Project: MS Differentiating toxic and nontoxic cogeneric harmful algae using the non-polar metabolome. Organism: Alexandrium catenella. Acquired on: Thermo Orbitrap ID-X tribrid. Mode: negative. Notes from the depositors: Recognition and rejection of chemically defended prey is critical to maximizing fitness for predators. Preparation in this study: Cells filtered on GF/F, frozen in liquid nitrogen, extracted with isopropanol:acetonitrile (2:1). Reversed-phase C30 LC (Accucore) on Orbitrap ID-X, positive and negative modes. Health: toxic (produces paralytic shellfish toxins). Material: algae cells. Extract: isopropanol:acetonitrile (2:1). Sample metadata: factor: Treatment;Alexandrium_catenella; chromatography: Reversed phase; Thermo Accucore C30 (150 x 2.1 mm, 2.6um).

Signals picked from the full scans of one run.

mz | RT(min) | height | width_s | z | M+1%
937.587 | 4.36 | 9.4e4 | 4 | - | -
869.500 | 4.37 | 3.9e5 | 4 | 1 | 55
483.454 | 4.37 | 2.4e5 | 3 | - | -
248.961 | 4.37 | 2.1e5 | 4 | - | -
999.534 | 4.37 | 2.0e5 | 5 | 1 | 82
843.561 | 4.37 | 1.3e5 | 11 | - | -
1290.986 | 4.37 | 1.3e5 | 4 | 1 | 81
481.463 | 4.37 | 1.0e5 | 7 | - | -
955.521 | 4.37 | 9.7e4 | 4 | - | -
725.532 | 4.38 | 6.1e5 | 5 | 1 | 46
749.473 | 4.38 | 4.0e5 | 4 | 1 | 50
971.554 | 4.38 | 3.1e5 | 5 | 1 | 74
1498.006 | 4.38 | 2.3e5 | 3 | 1 | 121
774.495 | 4.38 | 2.2e5 | 4 | 1 | 52
341.145 | 4.38 | 1.6e5 | 16 | - | -
852.584 | 4.38 | 1.2e5 | 3 | - | -
849.535 | 4.38 | 1.1e5 | 4 | 1 | 71
916.583 | 4.39 | 4.7e5 | 5 | 1 | 79
743.532 | 4.39 | 2.7e5 | 5 | 1 | 43
525.454 | 4.39 | 2.2e5 | 5 | 1 | 44
693.506 | 4.39 | 2.0e5 | 4 | 1 | 49
590.505 | 4.39 | 2.0e5 | 2 | - | -
987.520 | 4.39 | 1.0e5 | 4 | - | -
1466.973 | 4.39 | 9.8e4 | 22 | - | -
1027.566 | 4.40 | 4.9e5 | 4 | 1 | 90
564.463 | 4.40 | 4.2e5 | 4 | 1 | 38
981.487 | 4.40 | 2.3e5 | 4 | 1 | 50
719.452 | 4.40 | 2.0e5 | 3 | 1 | 40
1347.959 | 4.40 | 1.7e5 | 3 | 1 | 110
1354.999 | 4.40 | 1.6e5 | 2 | - | -
734.499 | 4.40 | 1.5e5 | 2 | - | -
821.534 | 4.40 | 1.3e5 | 3 | - | -
916.549 | 4.40 | 1.2e5 | 7 | - | -
949.620 | 4.40 | 1.1e5 | 12 | - | -
439.380 | 4.40 | 1.0e5 | 3 | - | -
836.581 | 4.41 | 4.0e5 | 4 | 1 | 43
1167.987 | 4.41 | 2.2e5 | 3 | 1 | 88
659.505 | 4.41 | 1.6e5 | 4 | - | -
997.519 | 4.41 | 1.5e5 | 4 | - | -
731.522 | 4.41 | 1.1e5 | 4 | - | -
650.468 | 4.42 | 6.3e5 | 4 | 1 | 33
772.522 | 4.42 | 4.9e5 | 4 | 1 | 29
1185.994 | 4.42 | 3.3e5 | 3 | 1 | 86
1043.560 | 4.42 | 2.7e5 | 6 | 1 | 48
816.509 | 4.42 | 2.3e5 | 7 | - | -
877.555 | 4.42 | 1.8e5 | 4 | - | -
770.480 | 4.42 | 1.5e5 | 3 | - | -
1460.027 | 4.42 | 1.3e5 | 3 | 1 | 78
642.491 | 4.42 | 1.1e5 | 5 | - | -
660.501 | 4.43 | 5.8e5 | 4 | 1 | 40
899.533 | 4.43 | 1.4e5 | 5 | 1 | 57
614.496 | 4.43 | 1.4e5 | 3 | - | -
1008.615 | 4.43 | 1.3e5 | 11 | - | -
883.493 | 4.43 | 1.0e5 | 6 | - | -
882.683 | 4.43 | 9.4e4 | 3 | - | -
746.488 | 4.44 | 2.4e5 | 7 | - | -
910.590 | 4.44 | 2.3e5 | 6 | 1 | 63
800.550 | 4.44 | 1.9e5 | 2 | 1 | 58
676.492 | 4.44 | 1.5e5 | 6 | 1 | 53
998.522 | 4.44 | 1.4e5 | 4 | - | -
367.264 | 4.44 | 1.4e5 | 4 | - | -
621.485 | 4.44 | 1.3e5 | 4 | 1 | 31
1204.952 | 4.44 | 9.6e4 | 3 | - | -
636.277 | 4.44 | 3.4e5 | 3 | - | -
915.546 | 4.44 | 1.9e5 | 8 | - | -
633.035 | 4.44 | 1.1e5 | 4 | - | -
815.506 | 4.45 | 4.7e5 | 7 | - | -
767.532 | 4.45 | 1.8e5 | 7 | 1 | 60
689.511 | 4.45 | 1.7e5 | 8 | 1 | 43
724.402 | 4.45 | 1.2e5 | 5 | - | -
706.436 | 4.46 | 1.6e5 | 4 | 1 | 50
1576.093 | 4.46 | 1.3e5 | 3 | 1 | 88
1213.984 | 4.47 | 2.8e5 | 4 | 1 | 75
1522.060 | 4.47 | 2.1e5 | 3 | 1 | 103
688.425 | 4.47 | 2.0e5 | 3 | 1 | 63
1067.648 | 4.47 | 1.5e5 | 4 | 1 | 71
837.529 | 4.48 | 3.3e5 | 3 | 1 | 59
1548.076 | 4.48 | 2.5e5 | 3 | 1 | 89
231.932 | 4.48 | 2.1e5 | 3 | - | -
170.833 | 4.48 | 1.7e5 | 4 | - | -
788.508 | 4.48 | 1.6e5 | 4 | - | -
909.509 | 4.48 | 1.6e5 | 6 | 1 | 46
1231.716 | 4.48 | 1.5e5 | 4 | - | -
728.514 | 4.48 | 1.4e5 | 4 | - | -
529.281 | 4.48 | 1.2e5 | 3 | - | -
1193.667 | 4.48 | 1.1e5 | 4 | 1 | 65
418.996 | 4.48 | 9.5e4 | 26 | - | -
802.560 | 4.48 | 9.5e4 | 6 | - | -
863.545 | 4.49 | 3.8e5 | 3 | 1 | 64
485.274 | 4.49 | 3.6e5 | 3 | 1 | 19
819.530 | 4.49 | 3.5e5 | 3 | 1 | 64
439.252 | 4.49 | 1.7e5 | 3 | - | -
1080.634 | 4.49 | 1.7e5 | 3 | 1 | 85
590.445 | 4.49 | 1.3e5 | 3 | - | -
1603.113 | 4.49 | 1.3e5 | 2 | - | -
604.452 | 4.49 | 1.3e5 | 3 | - | -
1133.789 | 4.49 | 1.1e5 | 7 | 1 | 93
744.519 | 4.49 | 1.1e5 | 3 | - | -
947.554 | 4.49 | 1.0e5 | 4 | 1 | 89
787.504 | 4.49 | 1.0e5 | 3 | - | -
978.640 | 4.49 | 9.8e4 | 17 | - | -
172.830 | 4.49 | 9.7e4 | 5 | - | -
769.547 | 4.50 | 5.5e5 | 6 | 1 | 48
602.455 | 4.50 | 5.1e5 | 3 | - | -
963.585 | 4.50 | 3.9e5 | 4 | 1 | 89
991.634 | 4.50 | 3.7e5 | 3 | 1 | 59
666.404 | 4.50 | 3.4e5 | 3 | 1 | 62
173.435 | 4.50 | 2.1e5 | 4 | - | -
674.463 | 4.50 | 1.9e5 | 2 | - | -
629.474 | 4.50 | 1.6e5 | 2 | - | -
987.525 | 4.50 | 1.5e5 | 6 | - | -
1342.024 | 4.50 | 1.2e5 | 3 | - | -
933.611 | 4.50 | 1.2e5 | 7 | - | -
811.464 | 4.50 | 1.0e5 | 2 | - | -
1371.028 | 4.50 | 1.0e5 | 2 | - | -
765.483 | 4.50 | 9.7e4 | 3 | - | -
771.451 | 4.51 | 4.0e5 | 3 | 1 | 60
963.603 | 4.51 | 3.7e5 | 3 | 1 | 93
1017.650 | 4.51 | 3.3e5 | 6 | 1 | 62
159.975 | 4.51 | 2.7e5 | 4 | - | -
934.542 | 4.51 | 2.4e5 | 2 | - | -
917.618 | 4.51 | 2.3e5 | 5 | 1 | 76
941.561 | 4.51 | 2.1e5 | 5 | 1 | 56
701.547 | 4.51 | 2.1e5 | 2 | - | -
173.436 | 4.51 | 2.1e5 | 5 | - | -
621.429 | 4.51 | 2.0e5 | 3 | - | -
505.351 | 4.51 | 1.9e5 | 3 | - | -
843.561 | 4.51 | 1.7e5 | 4 | 1 | 55
937.587 | 4.51 | 1.7e5 | 6 | 1 | 75
991.581 | 4.51 | 1.7e5 | 6 | - | -
634.466 | 4.51 | 1.7e5 | 6 | - | -
1393.996 | 4.51 | 1.7e5 | 2 | 1 | 88
841.578 | 4.51 | 1.4e5 | 3 | - | -
846.535 | 4.51 | 1.3e5 | 3 | - | -
1232.719 | 4.51 | 1.3e5 | 4 | - | -
969.523 | 4.51 | 1.2e5 | 3 | - | -
997.627 | 4.51 | 1.2e5 | 3 | - | -
1067.634 | 4.51 | 1.2e5 | 4 | - | -
1077.671 | 4.51 | 1.2e5 | 3 | - | -
580.494 | 4.51 | 1.1e5 | 4 | - | -
433.012 | 4.51 | 1.1e5 | 22 | - | -
799.530 | 4.51 | 1.0e5 | 4 | - | -
522.363 | 4.51 | 9.7e4 | 3 | - | -
1027.566 | 4.52 | 4.6e5 | 4 | 1 | 73
731.558 | 4.52 | 2.7e5 | 4 | 1 | 48
737.498 | 4.52 | 2.4e5 | 4 | - | -
523.359 | 4.52 | 1.7e5 | 4 | - | -
324.254 | 4.52 | 1.6e5 | 4 | - | -
649.614 | 4.52 | 1.5e5 | 7 | - | -
579.510 | 4.52 | 1.3e5 | 3 | - | -
467.014 | 4.52 | 1.1e5 | 6 | - | -
963.549 | 4.52 | 1.1e5 | 4 | - | -
578.478 | 4.53 | 4.4e5 | 3 | 1 | 49
631.458 | 4.53 | 3.8e5 | 4 | 1 | 40
933.539 | 4.53 | 1.8e5 | 6 | - | -
977.637 | 4.53 | 1.5e5 | 8 | - | -
1133.966 | 4.53 | 1.5e5 | 2 | 1 | 78
702.508 | 4.53 | 1.3e5 | 5 | - | -
1243.934 | 4.53 | 1.2e5 | 4 | 1 | 81
862.597 | 4.54 | 2.3e5 | 5 | 1 | 54
959.626 | 4.54 | 1.5e5 | 9 | - | -
997.519 | 4.54 | 1.4e5 | 7 | - | -
1152.939 | 4.54 | 1.4e5 | 3 | 1 | 79
607.567 | 4.54 | 1.4e5 | 6 | - | -
521.470 | 4.54 | 1.3e5 | 5 | 1 | 48
1104.794 | 4.54 | 1.2e5 | 4 | - | -
1008.601 | 4.54 | 1.1e5 | 4 | - | -
481.463 | 4.54 | 1.0e5 | 6 | - | -
875.553 | 4.55 | 6.2e5 | 5 | 1 | 60
293.176 | 4.55 | 4.0e5 | 9 | - | -
1269.950 | 4.55 | 3.1e5 | 6 | 1 | 104
1485.103 | 4.55 | 2.3e5 | 3 | 1 | 96
840.582 | 4.55 | 1.4e5 | 4 | - | -
1323.941 | 4.55 | 1.3e5 | 4 | 1 | 100
1271.927 | 4.55 | 1.1e5 | 4 | 1 | 87
425.364 | 4.55 | 9.7e4 | 3 | - | -
971.554 | 4.56 | 4.3e5 | 6 | 1 | 64
845.546 | 4.56 | 3.9e5 | 5 | 1 | 56
1297.942 | 4.56 | 3.3e5 | 5 | 1 | 90
880.580 | 4.56 | 2.4e5 | 4 | 1 | 43
815.514 | 4.56 | 1.7e5 | 4 | 1 | 44
812.591 | 4.56 | 9.5e4 | 2 | - | -
781.519 | 4.56 | 2.5e5 | 5 | 1 | 50
674.468 | 4.56 | 2.0e5 | 6 | - | -
1029.596 | 4.56 | 1.7e5 | 4 | - | -
795.563 | 4.56 | 1.3e5 | 6 | - | -
1222.963 | 4.56 | 1.1e5 | 4 | 1 | 78
1214.987 | 4.57 | 1.3e5 | 4 | 1 | 94
569.022 | 4.57 | 1.3e5 | 86 | - | -
1139.729 | 4.57 | 1.2e5 | 6 | 1 | 67
1295.023 | 4.58 | 2.3e5 | 5 | 1 | 101
1601.170 | 4.58 | 2.1e5 | 3 | 1 | 74
703.503 | 4.59 | 2.1e5 | 6 | 1 | 49
710.496 | 4.59 | 1.9e5 | 5 | - | -
719.510 | 4.59 | 1.4e5 | 4 | - | -
577.556 | 4.59 | 1.0e5 | 8 | - | -
887.520 | 4.60 | 4.8e5 | 4 | 1 | 62
761.494 | 4.60 | 4.6e5 | 7 | - | -
1502.086 | 4.60 | 3.9e5 | 3 | 1 | 100
592.494 | 4.60 | 3.8e5 | 5 | 1 | 38
